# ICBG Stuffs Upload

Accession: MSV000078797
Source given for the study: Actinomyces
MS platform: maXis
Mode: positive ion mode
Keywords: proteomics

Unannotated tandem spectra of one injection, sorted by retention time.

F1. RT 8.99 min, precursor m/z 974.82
   Ion m/z  abundance
     60.93        114
    158.96        196
    226.95        999
    294.94        118
    329.24        134
    362.92        242
    430.91        342
    465.22        201
    498.90        207
    975.18        159

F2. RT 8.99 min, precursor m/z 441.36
   Ion m/z  abundance
    135.01        197
    277.60        146
    280.91        126
    294.60        126
    306.17        138
    348.49        178
    371.18        150
    380.04        201
    439.79        174
    441.35        999

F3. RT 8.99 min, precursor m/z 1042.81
   Ion m/z  abundance
    158.97        235
    226.95        999
    240.96        275
    298.91        255
    331.26        270
    362.93        566
    430.91        576
    453.15        255
    498.90        306
    634.89        280

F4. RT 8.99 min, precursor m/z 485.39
   Ion m/z  abundance
    162.95        134
    205.12        114
    215.02        145
    280.98        117
    353.27        114
    429.30        114
    449.18        134
    485.26        148
    485.38        999
    485.43        176

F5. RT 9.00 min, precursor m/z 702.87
   Ion m/z  abundance
    158.96        560
    163.07        189
    226.95        999
    329.25        211
    362.91        177
    417.24        136
    419.22        134
    699.57        118
    699.60        146
    702.62        177

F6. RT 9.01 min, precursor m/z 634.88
   Ion m/z  abundance
    101.94        147
    158.96        300
    172.92        147
    226.95        597
    329.24        999
    420.21        182
    509.46        197
    608.72        162
    634.93        217
    635.11        167

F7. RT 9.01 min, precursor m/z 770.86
   Ion m/z  abundance
     62.65        238
    123.04        242
    158.97        246
    226.95        999
    329.24        674
    362.92        297
    465.21        258
    589.48        278
    770.63        309
    770.69        238

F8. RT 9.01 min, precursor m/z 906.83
   Ion m/z  abundance
     90.98        232
    158.97        517
    226.95        999
    312.31        168
    329.24        366
    330.25        224
    362.92        235
    398.24        186
    430.91        590
    635.51        177

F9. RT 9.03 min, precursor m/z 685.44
   Ion m/z  abundance
     54.95         68
    235.13         66
    329.25         75
    667.19         66
    683.14         75
    683.42        126
    683.63         85
    685.44        999
    685.58        125
    685.62        122

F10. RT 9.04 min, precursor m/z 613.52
   Ion m/z  abundance
    158.96        198
    165.92        217
    277.19        314
    329.24        999
    330.24        475
    343.21        210
    373.29        318
    577.85        195
    613.46        494
    613.53        378

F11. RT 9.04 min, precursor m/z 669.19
   Ion m/z  abundance
    158.96        693
    185.89        374
    226.95        803
    329.24        999
    329.28        398
    330.24        380
    465.22        472
    667.46        411
    669.45        435
    669.57        472

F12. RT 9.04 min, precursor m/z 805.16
   Ion m/z  abundance
     89.45        216
    123.08        249
    226.95        999
    329.25        775
    387.22        228
    398.24        245
    465.22        721
    536.27        232
    559.33        274
    735.46        286

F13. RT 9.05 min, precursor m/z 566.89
   Ion m/z  abundance
     71.51        156
    151.74        132
    158.96        999
    159.97        156
    189.11        159
    226.95        772
    227.95        230
    544.03        187
    563.37        218
    564.64        132

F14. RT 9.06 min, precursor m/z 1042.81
   Ion m/z  abundance
    158.96        475
    226.95        999
    227.96        302
    294.94        344
    329.24        241
    362.93        884
    430.91        896
    465.22        456
    566.89        318
    634.88        218

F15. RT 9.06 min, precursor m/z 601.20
   Ion m/z  abundance
    109.11        341
    158.96        450
    226.95        681
    231.93        312
    329.24        399
    440.54        300
    541.42        352
    598.39        485
    599.52        329
    601.53        999

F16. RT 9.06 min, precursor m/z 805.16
   Ion m/z  abundance
    112.73        352
    127.38        397
    158.97        596
    226.95        999
    230.93        352
    329.24        359
    329.36        352
    362.92        628
    430.97        346
    794.48        346

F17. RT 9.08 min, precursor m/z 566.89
   Ion m/z  abundance
     52.07        103
     54.70         90
    111.72         92
    158.89         97
    158.96        380
    224.34         90
    226.95        999
    295.14         90
    298.91         90
    567.28         96

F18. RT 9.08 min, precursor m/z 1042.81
   Ion m/z  abundance
    195.45        140
    226.95        999
    251.15        125
    294.97        122
    298.92        125
    362.92        419
    430.91        344
    498.90        419
    499.91        127
    743.75        118

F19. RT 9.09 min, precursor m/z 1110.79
   Ion m/z  abundance
    168.06        193
    226.95        999
    294.93        271
    362.93        617
    430.92        860
    431.91        274
    465.22        220
    498.90        417
    566.89        200
    634.87        305

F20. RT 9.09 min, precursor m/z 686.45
   Ion m/z  abundance
    158.97        701
    226.95        537
    230.94        634
    329.24        425
    403.17        432
    649.43        440
    683.63        746
    684.63        440
    686.44        999
    686.64        492

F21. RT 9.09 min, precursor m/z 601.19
   Ion m/z  abundance
    158.96        739
    226.95        714
    319.78        275
    329.25        999
    351.21        260
    355.90        255
    474.99        255
    513.46        306
    564.33        296
    599.52        454

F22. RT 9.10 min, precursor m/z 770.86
   Ion m/z  abundance
    158.96        441
    226.95        999
    227.96         68
    294.94         62
    329.24         52
    329.26         58
    362.93        190
    402.85         83
    430.91         55
    769.14         59

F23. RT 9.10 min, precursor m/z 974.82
   Ion m/z  abundance
     77.69         89
    105.00         89
    158.96        247
    197.36         89
    226.95        999
    294.94        125
    362.92        296
    430.91        274
    498.89        129
    566.88         89

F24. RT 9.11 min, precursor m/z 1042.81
   Ion m/z  abundance
    158.96        273
    185.22        151
    226.95        999
    239.93        133
    294.93        144
    362.92        577
    363.94        166
    430.91        782
    498.91        262
    566.89        146

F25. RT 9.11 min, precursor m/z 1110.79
   Ion m/z  abundance
    158.96        277
    226.95        999
    294.93        154
    362.92        342
    430.92        668
    466.22        147
    498.90        228
    634.88        196
    838.84        144
    888.24        149

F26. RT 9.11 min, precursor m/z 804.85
   Ion m/z  abundance
    158.96        483
    226.95        999
    329.24        184
    362.92        335
    368.27        154
    430.92        189
    465.23        167
    684.18        146
    800.89        149
    801.54        211

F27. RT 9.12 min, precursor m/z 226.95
   Ion m/z  abundance
    118.96        369
    132.08        380
    149.14        543
    154.07        369
    169.07        391
    173.10        380
    209.11        597
    210.11        999
    211.11        434

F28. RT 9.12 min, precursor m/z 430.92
   Ion m/z  abundance
     75.45        166
     90.98        158
    131.01        162
    158.97        999
    181.96        154
    226.95        308
    226.99        225
    357.28        162
    369.12        158
    387.18        170

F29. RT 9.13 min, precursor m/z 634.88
   Ion m/z  abundance
     90.98         96
    158.96        985
    159.97        102
    187.67         65
    200.15         68
    226.95        999
    362.93         81
    431.33         72
    574.52         64
    631.47         81

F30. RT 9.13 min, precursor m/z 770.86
   Ion m/z  abundance
     45.20         62
    158.96        331
    226.95        999
    227.96         74
    270.99         68
    362.93        229
    429.78         62
    430.92         84
    498.89         77
    598.36         64

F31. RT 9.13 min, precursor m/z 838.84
   Ion m/z  abundance
     81.34         49
    158.96        360
    226.95        999
    227.95         53
    276.15         55
    283.00         47
    294.94         83
    362.92        325
    363.94         69
    430.92        129

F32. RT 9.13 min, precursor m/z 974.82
   Ion m/z  abundance
    158.96        415
    226.95        999
    294.96        125
    311.35        114
    362.93        807
    430.92        650
    498.78        118
    498.90        286
    565.15        114
    702.87        123

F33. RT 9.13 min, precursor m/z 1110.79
   Ion m/z  abundance
    158.97        335
    226.95        999
    228.96        188
    362.93        325
    430.91        652
    445.38        120
    465.27        132
    498.90        347
    634.89        130
    863.71        122

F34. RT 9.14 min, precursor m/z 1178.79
   Ion m/z  abundance
    158.96        135
    172.14        110
    226.95        999
    227.95        159
    362.93        290
    430.91        286
    498.91        174
    566.89        135
    702.87        206
    840.88        114

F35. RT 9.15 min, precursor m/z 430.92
   Ion m/z  abundance
     51.60        289
     54.10        317
     90.97        503
    113.85        303
    133.82        303
    134.29        310
    158.96        999
    212.15        372
    226.95        868
    300.90        338

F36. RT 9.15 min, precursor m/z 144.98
   Ion m/z  abundance
     70.31        357
     73.79        268
     79.31        259
    103.95        392
    104.96        437
    120.75         45
    121.97        999
    123.96        624
    131.96        482

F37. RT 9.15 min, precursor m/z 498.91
   Ion m/z  abundance
     87.28        144
    140.88        152
    144.46        144
    158.96        999
    162.94        175
    184.89        161
    226.95        285
    230.94        169
    438.10        161
    497.31        169

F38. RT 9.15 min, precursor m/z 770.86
   Ion m/z  abundance
     75.70         61
    158.96        477
    162.94         60
    176.30         60
    226.95        999
    227.95        192
    294.94        131
    362.92        253
    498.90         70
    582.54         54

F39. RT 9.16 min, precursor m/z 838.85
   Ion m/z  abundance
    158.96        255
    226.95        999
    294.94        173
    295.94         90
    362.93        237
    430.92        116
    431.91         73
    431.94         60
    498.90         68
    566.91         76

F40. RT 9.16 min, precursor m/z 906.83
   Ion m/z  abundance
    158.96        424
    226.95        999
    227.00         76
    227.96        166
    243.94         85
    287.21         76
    294.93        145
    362.93        341
    430.91        168
    498.90        161

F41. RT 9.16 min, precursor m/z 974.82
   Ion m/z  abundance
    158.97        189
    226.95        999
    242.92        118
    294.94        315
    362.93        854
    430.91        400
    431.92        123
    434.89        125
    566.88        163
    702.87        118

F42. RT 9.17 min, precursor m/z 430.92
   Ion m/z  abundance
     90.98        346
    135.11        203
    158.97        999
    226.95        329
    260.73        186
    311.29        368
    385.25        294
    429.19        186
    431.23        264
    431.28        182

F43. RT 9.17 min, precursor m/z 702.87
   Ion m/z  abundance
     66.38         68
     80.92         75
    111.33         65
    158.96        452
    226.95        999
    227.95         76
    362.92        165
    430.97         63
    683.13         62
    691.03         72

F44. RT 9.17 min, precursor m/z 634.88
   Ion m/z  abundance
    107.28         72
    120.01         74
    146.05         78
    158.96        492
    190.63         70
    226.95        999
    294.93        102
    362.92         85
    612.04         68
    632.54        113

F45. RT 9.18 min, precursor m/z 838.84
   Ion m/z  abundance
    124.25         61
    158.96        305
    176.80         67
    176.95         61
    226.95        999
    294.94         78
    362.93        391
    430.92        155
    766.14         62
    839.17         68

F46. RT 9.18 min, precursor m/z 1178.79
   Ion m/z  abundance
    158.96        456
    226.95        999
    287.00        247
    299.18        230
    362.92        830
    430.91        855
    431.92        267
    498.90        686
    566.88        366
    743.79        308

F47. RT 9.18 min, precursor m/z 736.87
   Ion m/z  abundance
    123.94        273
    158.96        584
    201.42        284
    226.95        999
    237.11        300
    362.92        650
    364.91        339
    430.90        426
    632.40        279
    705.97        295

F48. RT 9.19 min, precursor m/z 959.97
   Ion m/z  abundance
    158.96        425
    226.95        999
    291.12        401
    366.91        826
    413.26        724
    569.51        511
    584.66        425
    628.28        456
    740.96        472
    761.28        456

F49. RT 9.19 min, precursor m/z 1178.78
   Ion m/z  abundance
    158.96        404
    226.95        999
    362.92        670
    366.90        311
    376.95        262
    430.91        697
    498.90        346
    502.87        262
    567.90        266
    634.89        346

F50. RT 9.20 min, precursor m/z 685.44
   Ion m/z  abundance
     99.08        376
    158.96        376
    215.10        362
    230.92        355
    263.12        384
    317.94        427
    339.22        384
    375.28        369
    379.24        413
    685.43        999

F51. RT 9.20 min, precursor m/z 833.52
   Ion m/z  abundance
    157.00        202
    158.97        511
    208.93        179
    226.95        999
    265.02        342
    283.02        770
    362.93        249
    430.90        212
    433.24        179
    595.31        186

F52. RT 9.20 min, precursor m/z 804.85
   Ion m/z  abundance
    158.97        649
    166.22        521
    169.80        385
    191.93        385
    226.95        970
    283.02        871
    301.15        464
    317.37        407
    413.26        999
    783.86        421

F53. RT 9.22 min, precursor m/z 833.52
   Ion m/z  abundance
    109.10        210
    158.89        279
    158.97        348
    226.95        688
    283.02        999
    288.03        195
    289.91        203
    362.92        275
    549.48        232
    551.50        290

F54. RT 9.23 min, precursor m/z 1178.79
   Ion m/z  abundance
    158.97        303
    226.95        999
    362.94        344
    363.10        280
    363.94        221
    414.29        221
    430.91        262
    498.89        348
    512.98        217
    702.87        344

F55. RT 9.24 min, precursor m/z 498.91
   Ion m/z  abundance
     55.92        259
     90.98        229
    109.41        219
    140.96        273
    158.96        999
    226.95        363
    231.93        219
    308.83        219
    324.80        234
    496.34        234

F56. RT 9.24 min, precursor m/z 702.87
   Ion m/z  abundance
     90.98        268
    158.97        607
    164.01        314
    226.95        999
    294.94        239
    362.92        355
    559.48        219
    563.50        231
    700.36        223
    702.77        210

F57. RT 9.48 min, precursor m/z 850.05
   Ion m/z  abundance
     56.22        375
    153.98        295
    431.94        309
    563.95        429
    618.47        355
    659.16        335
    676.00        322
    745.75        329
    807.99        999
    808.98        335

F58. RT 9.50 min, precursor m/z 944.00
   Ion m/z  abundance
    368.47        596
    524.93        461
    578.69        403
    770.65        413
    776.66        480
    795.83        577
    875.55        471
    878.61        384
    943.97        999
    944.01        423

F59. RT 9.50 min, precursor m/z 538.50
   Ion m/z  abundance
    250.91        478
    315.20        547
    330.50        443
    339.47        999
    341.87        425
    361.82        443
    386.48        451
    395.48        478
    395.88        756
    523.98        408

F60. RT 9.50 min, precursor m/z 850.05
   Ion m/z  abundance
    238.96        398
    279.01        442
    339.02        362
    381.93        376
    431.92        558
    618.74        391
    639.01        507
    669.58        369
    808.01        999
    809.01        688

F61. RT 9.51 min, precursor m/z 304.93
   Ion m/z  abundance
    128.37        277
    152.96        295
    164.87        313
    183.38        319
    193.86        271
    226.43        289
    227.88        403
    242.90        313
    260.91        391
    263.91        999

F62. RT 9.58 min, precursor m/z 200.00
   Ion m/z  abundance
     77.99        400
     85.93        386
    120.95        999
    120.97        440
    122.95        593
    122.97        460
    138.96        659
    156.96        659
    174.99        886
    176.98        613

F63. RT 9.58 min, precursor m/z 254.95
   Ion m/z  abundance
    110.30        749
    149.91        527
    163.45        684
    165.89        666
    183.91        527
    192.90        537
    195.91        629
    203.94        999
    234.95        962
    235.96        684

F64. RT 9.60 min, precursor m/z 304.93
   Ion m/z  abundance
    192.92        262
    227.88        297
    229.90        287
    237.88        277
    238.55        282
    241.92        267
    245.89        351
    254.85        267
    263.90        999
    305.15        247

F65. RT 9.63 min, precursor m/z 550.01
   Ion m/z  abundance
    113.96        672
    115.96        999
    229.92        495
    237.98        462
    345.83        479
    406.77        495
    416.27        462
    453.29        462
    461.98        562
    490.30        487

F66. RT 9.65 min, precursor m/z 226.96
   Ion m/z  abundance
    108.30        315
    124.95        268
    133.42        273
    138.96        484
    145.93        258
    156.97        999
    161.92        310
    163.94        258
    184.97        520
    185.94        273

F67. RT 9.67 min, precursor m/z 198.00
   Ion m/z  abundance
    120.95        999
    122.95        532
    138.95        576
    138.97        519
    140.96        353
    156.96        589
    158.97        554
    174.97        501
    175.97        279
    192.47        310

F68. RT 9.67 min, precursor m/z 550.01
   Ion m/z  abundance
     48.82        316
     91.64        417
    115.96        999
    184.96        316
    283.46        348
    368.46        373
    368.50        411
    411.83        341
    428.48        348
    456.84        335

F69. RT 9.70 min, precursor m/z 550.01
   Ion m/z  abundance
     95.01        432
    115.96        999
    116.96        373
    133.97        611
    166.02        380
    323.25        380
    339.48        373
    349.47        447
    371.80        470
    505.88        410

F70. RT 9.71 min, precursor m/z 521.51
   Ion m/z  abundance
    168.98        999
    232.93        666
    234.89        721
    235.96        611
    320.46        611
    321.92        744
    329.49        688
    372.77        621
    383.83        621
    460.46        666

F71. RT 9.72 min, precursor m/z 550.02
   Ion m/z  abundance
    115.96        999
    131.58        537
    133.97        438
    184.95        446
    188.99        462
    250.92        454
    312.46        520
    321.93        462
    358.47        479
    430.76        462

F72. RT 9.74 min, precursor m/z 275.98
   Ion m/z  abundance
    141.98        259
    167.92        500
    178.92        478
    183.91        386
    185.92        329
    198.93        819
    203.94        425
    216.94        342
    234.95        999
    236.95        346

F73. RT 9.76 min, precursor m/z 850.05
   Ion m/z  abundance
    201.63        227
    501.17        232
    675.99        381
    676.14        251
    694.23        241
    715.86        236
    765.96        357
    808.00        999
    808.17        222
    809.00        415

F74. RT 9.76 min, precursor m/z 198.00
   Ion m/z  abundance
    113.43        233
    117.93        372
    120.96        614
    122.95        327
    138.96        654
    156.97        999
    158.97        748
    161.96        233
    174.98        972
    176.98        300

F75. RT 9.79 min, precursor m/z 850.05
   Ion m/z  abundance
    107.70        180
    389.01        148
    423.93        153
    543.96        246
    675.98        209
    808.00        999
    808.99        452
    809.03        188
    809.09        139
    809.98        223

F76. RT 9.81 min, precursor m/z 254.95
   Ion m/z  abundance
    155.90        208
    165.90        273
    169.92        188
    170.01        184
    183.91        355
    198.93        324
    216.94        358
    222.92        201
    234.95        999
    235.59        191

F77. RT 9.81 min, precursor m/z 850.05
   Ion m/z  abundance
    216.96        134
    249.91        138
    339.93        174
    643.77        153
    675.97        303
    686.71        134
    700.67        134
    808.00        999
    808.10        145
    809.02        215

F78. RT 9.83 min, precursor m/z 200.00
   Ion m/z  abundance
     56.88        260
     85.93        256
    122.95        599
    138.96        558
    140.96        613
    156.97        590
    158.97        999
    174.98        400
    175.97        622
    176.98        353

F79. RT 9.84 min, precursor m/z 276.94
   Ion m/z  abundance
     64.02        320
    168.93        438
    169.92        408
    183.92        495
    198.93        579
    199.93        324
    216.84        320
    216.94        999
    217.94        372
    234.95        767

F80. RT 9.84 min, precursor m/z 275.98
   Ion m/z  abundance
    168.93        429
    178.92        298
    183.91        505
    185.93        320
    195.92        381
    198.93        461
    212.92        312
    216.94        338
    234.95        999
    252.96        363

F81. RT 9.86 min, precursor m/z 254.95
   Ion m/z  abundance
    149.91        230
    167.91        273
    168.93        297
    169.92        209
    198.93        354
    203.94        246
    213.92        304
    216.95        270
    234.95        999
    234.99        240

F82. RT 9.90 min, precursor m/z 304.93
   Ion m/z  abundance
    158.98        302
    186.90        242
    209.87        423
    227.88        534
    236.94        242
    237.88        232
    245.89        297
    263.90        999
    263.94        232
    265.91        237

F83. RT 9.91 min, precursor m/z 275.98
   Ion m/z  abundance
     73.96        274
    167.92        301
    168.93        369
    180.92        329
    183.91        420
    198.93        599
    201.92        432
    209.41        238
    216.97        293
    234.95        999

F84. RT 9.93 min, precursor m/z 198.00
   Ion m/z  abundance
     72.42        348
    120.95        807
    122.95        403
    138.95        534
    140.96        999
    156.96        949
    158.59        391
    158.97        509
    174.98        924
    176.98        496

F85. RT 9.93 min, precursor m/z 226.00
   Ion m/z  abundance
     98.95        398
    120.95        630
    134.93        413
    137.05        384
    138.96        724
    150.93        384
    156.98        492
    174.98        999
    178.94        434
    184.97        644

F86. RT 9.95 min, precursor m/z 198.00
   Ion m/z  abundance
    120.95        348
    122.95        380
    128.95        293
    134.94        319
    138.96        800
    156.97        546
    158.97        271
    174.98        999
    175.99        326
    176.98        297

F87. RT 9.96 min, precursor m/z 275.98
   Ion m/z  abundance
    149.91        269
    168.92        297
    180.92        397
    186.94        493
    198.93        999
    209.91        273
    216.94        534
    217.95        373
    234.95        369
    252.97        317

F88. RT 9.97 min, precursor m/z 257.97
   Ion m/z  abundance
     50.25        385
    125.18        481
    171.04        429
    194.92        437
    198.93        880
    200.93        710
    216.93        385
    218.92        584
    234.95        999
    236.94        503

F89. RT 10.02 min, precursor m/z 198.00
   Ion m/z  abundance
    138.95        807
    140.96        504
    142.99        272
    153.47        263
    156.97        887
    157.96        268
    158.97        522
    174.98        999
    176.98        357
    194.99        366
